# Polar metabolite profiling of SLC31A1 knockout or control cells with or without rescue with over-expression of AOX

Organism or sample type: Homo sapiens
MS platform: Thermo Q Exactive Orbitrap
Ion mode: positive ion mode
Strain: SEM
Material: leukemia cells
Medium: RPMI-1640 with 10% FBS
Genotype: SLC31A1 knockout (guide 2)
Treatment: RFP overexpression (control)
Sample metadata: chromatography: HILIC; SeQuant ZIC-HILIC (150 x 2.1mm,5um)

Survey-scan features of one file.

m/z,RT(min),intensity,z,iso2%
138.116,5.26,4.2e5,-,-
132.102,5.28,1.4e7,1,-
139.119,5.28,9.7e6,1,-
118.086,5.31,4.9e5,-,-
185.092,5.43,1.9e6,-,-
158.118,5.43,4.2e5,1,-
118.086,5.46,7.9e6,-,-
204.123,5.46,2.1e6,1,-
263.076,5.56,2.1e6,1,-
245.065,5.56,9.1e5,1,-
118.086,5.63,2.0e7,1,-
231.097,5.63,7.5e5,1,-
132.102,5.70,1.5e7,1,1
139.119,5.70,1.0e7,1,-
86.096,5.70,3.8e6,1,-
133.105,5.70,1.2e6,1,-
92.110,5.73,1.8e6,-,-
185.092,5.80,2.6e6,-,-
133.032,5.80,4.5e5,-,-
156.072,5.85,3.7e6,-,-
138.076,5.85,4.7e5,-,-
90.055,5.85,4.1e5,-,-
121.069,5.88,6.2e5,-,-
548.010,5.90,6.2e5,-,-
516.037,5.90,4.4e5,-,-
103.058,5.92,6.9e5,1,-
143.081,5.95,8.4e5,1,-
203.103,5.97,3.0e6,1,42
188.071,5.97,1.7e6,1,-
84.044,6.00,4.8e5,-,-
83.060,6.02,1.1e6,-,-
102.055,6.05,1.7e7,1,1
156.072,6.05,7.6e6,-,-
150.058,6.05,3.2e6,1,6
138.049,6.07,2.6e6,-,-
133.032,6.07,1.4e6,1,-
119.082,6.07,4.9e5,-,-
102.055,6.24,1.3e7,-,-
809.973,6.29,1.7e6,-,-
811.971,6.29,4.3e5,-,-
351.009,6.49,5.7e5,-,-
168.011,6.49,3.8e5,1,-
134.081,6.54,1.3e6,1,-
418.960,6.62,1.4e6,1,8
814.929,6.64,1.6e6,1,23
158.154,6.67,7.7e5,1,-
165.051,6.67,3.7e5,1,16
219.097,6.69,6.3e5,1,-
273.072,6.72,5.0e5,-,-
139.050,6.74,7.2e5,1,-
130.050,6.74,5.8e5,-,-
185.092,6.77,7.2e6,1,-
257.077,6.77,2.2e6,1,-
156.072,6.77,1.9e6,-,-
139.119,6.77,1.6e6,-,-
247.092,6.77,9.6e5,-,-
201.087,6.77,9.2e5,-,-
249.108,6.77,8.1e5,-,-
204.087,6.77,6.2e5,-,-
203.139,6.77,5.5e5,1,-
191.103,6.77,5.1e5,-,-
233.077,6.77,4.8e5,-,-
120.066,6.79,1.5e7,1,1
157.061,6.79,6.2e5,-,-
194.048,6.79,4.2e5,-,-
222.097,6.82,8.9e6,1,1
303.081,6.82,6.8e5,1,28
320.077,6.82,4.7e5,1,-
118.086,6.87,5.0e6,1,-
124.100,6.87,3.8e6,-,-
275.087,6.87,2.3e6,1,2
77.091,6.87,1.1e6,-,-
72.081,6.87,5.7e5,-,-
234.097,6.87,5.7e5,-,-
170.092,6.89,1.5e6,1,2
202.071,6.94,1.4e6,1,-
124.087,6.94,4.7e5,-,-
322.076,6.94,3.9e5,-,-
122.084,6.97,1.1e7,-,-
184.060,6.97,7.6e5,1,-
116.103,6.97,3.8e5,-,-
116.066,6.99,6.6e5,-,-
88.112,6.99,4.5e5,-,-
116.067,7.02,9.5e5,-,-
116.075,7.02,7.9e5,-,-
157.097,7.04,4.0e5,-,-
116.071,7.06,1.1e8,1,-
122.084,7.06,1.2e7,-,-
378.138,7.06,8.7e6,1,3
70.065,7.06,3.0e6,1,-
384.152,7.06,8.7e5,1,-
75.075,7.06,6.2e5,-,-
121.081,7.06,4.2e5,-,-
117.068,7.06,4.1e5,-,-
245.065,7.14,1.0e7,1,-
136.076,7.14,8.3e5,-,-
263.076,7.16,3.2e7,1,2
285.058,7.16,1.5e6,1,-
227.055,7.16,5.8e5,1,-
116.074,7.16,5.6e5,1,-
